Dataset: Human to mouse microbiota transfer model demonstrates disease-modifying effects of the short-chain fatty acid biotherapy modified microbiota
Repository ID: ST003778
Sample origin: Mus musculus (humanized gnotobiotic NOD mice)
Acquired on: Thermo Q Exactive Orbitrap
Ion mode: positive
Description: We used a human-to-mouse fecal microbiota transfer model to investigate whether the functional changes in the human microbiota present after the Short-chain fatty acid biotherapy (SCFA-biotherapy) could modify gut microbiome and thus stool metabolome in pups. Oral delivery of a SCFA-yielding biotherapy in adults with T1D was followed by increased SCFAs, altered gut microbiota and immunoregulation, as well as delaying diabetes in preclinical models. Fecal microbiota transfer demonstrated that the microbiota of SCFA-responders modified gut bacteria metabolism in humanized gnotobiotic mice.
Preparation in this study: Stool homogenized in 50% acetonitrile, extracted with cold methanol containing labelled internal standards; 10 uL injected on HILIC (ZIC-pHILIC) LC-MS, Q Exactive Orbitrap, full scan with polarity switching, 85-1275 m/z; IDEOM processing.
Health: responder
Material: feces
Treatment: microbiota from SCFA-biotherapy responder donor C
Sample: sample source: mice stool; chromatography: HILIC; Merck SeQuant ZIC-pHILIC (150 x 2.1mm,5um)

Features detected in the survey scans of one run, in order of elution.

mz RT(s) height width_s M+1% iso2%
141.114 168 1.3e6 112 7 -
568.495 185 2.3e6 24 - -
884.545 185 1.2e6 15 63 32
554.479 186 2.6e6 22 38 -
658.538 186 1.9e6 21 47 -
594.276 186 1.1e6 16 57 -
641.512 187 1.5e6 19 - -
610.510 187 1.4e6 33 - -
592.495 187 1.2e6 27 - -
672.553 187 1.1e6 17 44 -
594.512 188 1.3e6 20 - -
1084.483 189 1.3e6 26 57 -
663.453 191 2.6e6 16 54 -
610.185 191 2.0e6 14 - -
636.558 191 1.2e6 25 - -
536.167 192 4.8e6 14 53 32
612.523 192 2.4e6 23 - -
998.446 192 2.2e6 24 - -
595.493 192 2.1e6 24 - -
537.321 192 1.9e6 19 - -
739.502 192 1.7e6 26 - -
577.483 192 1.5e6 25 47 -
796.596 192 1.2e6 20 - -
634.543 193 1.7e6 20 54 -
591.439 193 1.6e6 18 41 -
602.500 194 2.0e6 27 - -
473.400 194 1.6e6 15 47 -
628.517 194 1.6e6 22 42 -
554.350 194 1.4e6 27 39 -
436.322 194 1.3e6 12 - -
611.186 194 1.3e6 12 - -
759.573 194 1.1e6 17 - -
419.353 195 1.3e6 30 - -
433.286 195 1.1e6 25 - -
644.565 195 1.1e6 17 49 -
912.409 196 2.1e6 29 45 -
611.490 196 1.1e6 25 - -
792.593 196 1.4e6 12 45 -
464.411 197 1.9e6 22 41 -
480.406 197 1.8e6 28 44 -
556.531 197 1.4e6 22 - -
391.322 197 1.4e6 21 - -
958.647 197 1.3e6 24 54 -
999.449 197 1.1e6 27 - -
413.379 198 4.0e6 29 34 -
497.324 198 3.8e6 25 32 -
411.363 198 3.4e6 29 - -
415.358 198 2.4e6 21 36 -
585.474 198 1.7e6 18 - -
346.276 198 1.6e6 17 - -
450.395 198 1.6e6 17 - -
435.348 198 1.6e6 26 - -
513.318 198 1.6e6 21 - -
441.301 198 1.6e6 32 - -
404.287 198 1.5e6 18 - -
447.348 198 1.4e6 27 - -
784.586 198 1.3e6 15 - -
460.415 198 1.3e6 15 - -
806.570 198 1.2e6 22 52 -
512.338 198 1.2e6 25 - -
570.547 198 1.1e6 26 - -
644.514 198 1.0e6 28 46 -
445.369 199 5.2e6 33 - -
425.378 199 1.5e6 19 - -
758.570 199 1.1e6 25 - -
427.358 200 4.7e6 24 34 -
463.380 200 4.1e6 23 41 -
459.348 200 1.9e6 37 - -
826.372 200 1.4e6 23 - -
593.277 200 1.0e6 16 - -
466.390 201 4.8e6 23 30 -
782.571 201 2.2e6 20 49 -
462.361 201 1.9e6 30 - -
528.332 201 1.2e6 28 - -
444.352 201 1.1e6 21 - -
374.328 202 5.0e6 27 - -
511.304 202 4.5e6 28 28 -
379.285 202 2.0e6 22 - -
446.372 202 2.0e6 29 - -
385.348 202 1.5e6 20 - -
311.238 202 1.5e6 28 - -
417.337 202 1.4e6 35 - -
383.332 202 1.3e6 66 - -
191.107 202 1.0e6 54 - -
449.364 202 1.0e6 21 - -
469.294 203 4.9e6 28 - -
493.294 203 3.3e6 31 30 -
431.353 203 3.1e6 22 - -
696.312 203 2.4e6 51 - -
151.076 203 1.8e6 22 - -
427.322 203 1.4e6 43 - -
399.363 203 1.4e6 24 - -
439.322 203 1.1e6 59 - -
740.335 203 1.1e6 22 - -
409.331 203 1.0e6 29 - -
422.328 204 5.6e6 28 45 -
535.271 204 4.8e6 41 44 -
327.233 204 4.7e6 21 20 -
357.302 204 3.2e6 17 - -
849.476 204 3.0e6 21 - -
165.091 204 2.6e6 28 - -
479.374 204 2.6e6 28 - -
338.342 204 2.5e6 25 28 -
339.289 204 2.1e6 35 - -
509.291 204 1.8e6 40 - -
573.403 204 1.7e6 37 - -
437.306 204 1.2e6 39 - -
345.243 204 1.1e6 42 - -
401.342 205 2.6e6 26 - -
733.577 205 2.2e6 17 - -
405.301 205 1.5e6 43 - -
419.243 205 1.5e6 26 - -
456.282 205 1.2e6 23 - -
735.582 206 3.8e6 15 - -
537.286 206 3.5e6 34 - -
485.289 206 2.2e6 24 33 -
443.353 206 2.0e6 40 - -
470.297 206 1.5e6 23 - -
343.227 206 1.4e6 43 - -
475.343 206 1.4e6 29 - -
392.281 206 1.1e6 19 - -
441.338 206 1.5e6 53 - -
364.286 206 1.5e6 23 - -
428.217 206 1.3e6 24 - -
425.267 206 1.2e6 11 - -
377.268 207 4.8e6 22 - -
284.296 207 3.9e6 72 23 -
396.312 207 3.9e6 26 - -
946.529 207 3.9e6 32 70 -
367.285 207 3.7e6 18 - -
362.270 207 3.1e6 20 26 -
329.249 207 2.7e6 25 - -
380.190 207 2.7e6 13 - -
245.227 207 2.7e6 31 - -
344.280 207 2.6e6 20 - -
487.194 207 2.2e6 16 41 -
471.273 207 2.2e6 21 39 -
461.364 207 2.1e6 25 - -
378.267 207 2.1e6 25 - -
401.268 207 1.9e6 58 - -
850.479 207 1.9e6 23 - -
418.297 207 1.6e6 22 - -
452.374 207 1.6e6 31 - -
365.269 207 1.5e6 30 - -
265.253 207 1.4e6 28 - -
443.318 207 1.2e6 39 - -
394.169 208 5.5e6 16 23 -
394.295 208 4.4e6 35 32 -
388.307 208 3.3e6 43 - -
397.217 208 1.5e6 12 - -
436.307 208 1.3e6 9 - -
376.259 208 1.2e6 25 - -
912.538 208 1.1e6 17 - -
597.329 209 5.5e6 30 49 -
231.138 209 4.0e6 19 17 -
569.336 209 4.0e6 48 35 -
467.278 209 3.3e6 19 29 -
411.195 209 2.3e6 20 - -
481.294 209 1.5e6 15 - -
335.258 209 1.2e6 34 - -
301.275 209 1.2e6 14 - -
522.260 209 1.1e6 21 - -
312.254 210 4.4e6 14 27 -
455.278 210 4.3e6 27 - -
552.267 210 2.3e6 19 - -
380.153 210 1.9e6 14 - -
331.267 210 1.9e6 24 - -
375.331 210 1.7e6 15 - -
279.160 210 1.7e6 37 - -
455.316 210 1.7e6 29 - -
441.264 210 1.7e6 13 - -
398.328 210 1.5e6 17 - -
303.232 210 1.4e6 65 - -
397.314 210 1.3e6 20 - -
375.253 210 1.2e6 35 - -
301.217 210 1.2e6 47 - -
411.327 210 1.1e6 35 - -
695.308 211 4.9e6 49 - -
326.306 211 4.4e6 64 - -
526.315 211 2.6e6 27 - -
386.291 211 1.7e6 38 - -
366.174 211 1.7e6 11 - -
460.346 211 1.6e6 27 - -
732.560 211 1.3e6 24 - -
559.387 211 1.2e6 37 - -
319.227 211 1.2e6 51 - -
567.320 211 1.2e6 28 - -
288.254 212 1.7e6 14 - -
485.179 212 1.7e6 16 - -
380.281 212 1.4e6 16 - -
412.367 212 1.2e6 31 - -
364.343 212 1.1e6 61 - -
351.253 213 5.7e6 37 - -
525.310 213 1.9e6 23 - -
216.147 213 1.8e6 16 - -
654.298 213 1.6e6 31 - -
838.673 213 1.4e6 43 - -
768.476 213 1.3e6 41 63 -
259.206 213 1.2e6 19 - -
328.250 214 3.0e6 21 - -
